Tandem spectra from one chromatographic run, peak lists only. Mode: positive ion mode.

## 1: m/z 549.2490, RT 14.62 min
- 176.992 (73)
- 195.003 (1000)
- 196.007 (47)
- 228.978 (58)
- 339.220 (69)
- 353.304 (228)
- 354.308 (104)
- 457.202 (94)
- 475.212 (585)
- 476.215 (128)
- 493.222 (177)
- 494.226 (41)
- 498.228 (61)
- 547.296 (65)
- 549.246 (127)

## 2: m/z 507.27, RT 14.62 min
- 176.992 (308)
- 195.002 (1000)
- 269.040 (68)
- 313.272 (426)
- 314.276 (74)
- 342.881 (42)
- 353.264 (40)
- 353.304 (75)
- 370.874 (65)
- 392.857 (128)
- 415.220 (164)
- 433.229 (44)
- 489.254 (86)
- 489.459 (54)
- 507.267 (669)

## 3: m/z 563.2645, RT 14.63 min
- 228.978 (135)
- 285.004 (96)
- 303.013 (60)
- 313.272 (67)
- 353.235 (51)
- 404.852 (121)
- 449.196 (395)
- 467.206 (370)
- 471.816 (85)
- 489.228 (377)
- 490.227 (170)
- 498.794 (69)
- 500.796 (85)
- 507.239 (229)
- 508.242 (83)
- 523.233 (1000)
- 524.235 (87)
- 563.261 (196)

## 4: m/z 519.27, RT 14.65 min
- 102.092 (52)
- 176.992 (84)
- 195.002 (1000)
- 299.060 (99)
- 325.272 (284)
- 326.276 (69)
- 350.892 (40)
- 392.859 (41)
- 403.845 (44)
- 404.850 (219)
- 433.230 (62)
- 450.830 (58)
- 456.795 (47)
- 474.806 (68)
- 519.264 (125)

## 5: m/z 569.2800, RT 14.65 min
- 198.974 (626)
- 390.852 (106)
- 426.833 (84)
- 438.828 (81)
- 445.230 (36)
- 449.196 (102)
- 454.828 (168)
- 458.842 (36)
- 460.809 (252)
- 467.206 (112)
- 472.835 (56)
- 476.808 (94)
- 477.233 (199)
- 478.238 (44)
- 488.805 (43)
- 494.821 (411)
- 495.825 (88)
- 496.822 (75)
- 506.817 (86)
- 522.783 (66)
- 523.232 (647)
- 524.235 (170)
- 564.256 (46)
- 569.281 (1000)

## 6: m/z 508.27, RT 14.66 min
- 176.992 (372)
- 195.003 (1000)
- 196.006 (42)
- 220.934 (55)
- 269.038 (68)
- 288.921 (118)
- 313.273 (440)
- 314.276 (102)
- 342.879 (47)
- 353.304 (81)
- 392.857 (104)
- 415.220 (158)
- 416.225 (48)
- 433.231 (47)
- 462.813 (50)
- 467.203 (45)
- 489.253 (60)
- 489.456 (51)
- 508.272 (185)

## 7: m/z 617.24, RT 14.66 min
- 69.045 (49)
- 82.085 (41)
- 83.884 (44)
- 89.907 (45)
- 90.977 (92)
- 92.046 (156)
- 133.983 (45)
- 220.934 (68)
- 232.950 (57)
- 250.961 (220)
- 260.944 (366)
- 273.976 (57)
- 278.955 (467)
- 288.921 (84)
- 301.971 (168)
- 306.986 (284)
- 350.892 (275)
- 351.726 (49)
- 438.206 (59)
- 484.797 (73)
- 497.194 (878)
- 498.197 (235)
- 502.802 (61)
- 524.787 (64)
- 525.189 (1000)
- 526.191 (242)
- 571.225 (331)
- 572.230 (75)

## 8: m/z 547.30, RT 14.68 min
- 176.992 (70)
- 195.003 (1000)
- 353.304 (288)
- 354.308 (73)
- 454.828 (65)
- 475.212 (140)
- 493.222 (41)
- 547.300 (109)

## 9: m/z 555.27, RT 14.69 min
- 90.977 (41)
- 198.974 (1000)
- 220.934 (65)
- 288.922 (85)
- 350.892 (126)
- 362.885 (83)
- 380.896 (53)
- 398.833 (43)
- 416.846 (64)
- 426.829 (53)
- 444.838 (106)
- 462.810 (107)
- 463.218 (360)
- 464.222 (112)
- 464.816 (86)
- 553.281 (51)
- 555.266 (528)

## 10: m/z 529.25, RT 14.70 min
- 198.974 (959)
- 339.288 (644)
- 340.292 (163)
- 355.310 (89)
- 396.828 (106)
- 414.840 (212)
- 422.821 (151)
- 437.203 (1000)
- 438.207 (264)
- 529.250 (435)

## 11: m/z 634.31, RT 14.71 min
- 155.010 (63)
- 291.003 (71)
- 339.288 (1000)
- 340.292 (208)
- 542.180 (98)

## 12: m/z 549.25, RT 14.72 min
- 176.993 (51)
- 195.003 (1000)
- 196.006 (63)
- 228.978 (65)
- 339.219 (72)
- 353.304 (242)
- 354.306 (97)
- 457.198 (74)
- 475.212 (571)
- 476.216 (125)
- 493.223 (169)
- 498.225 (55)
- 547.299 (74)
- 549.247 (130)

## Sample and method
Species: Nostoc punctiforme
Instrument: Q Exactive
Preparation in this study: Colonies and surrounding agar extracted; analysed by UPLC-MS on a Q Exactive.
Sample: strain: ATCC 29133 (PCC 73102); extract: colony and surrounding agar; genotype: pks2 knockout
Project: Nostoc punctiforme ATCC 29133
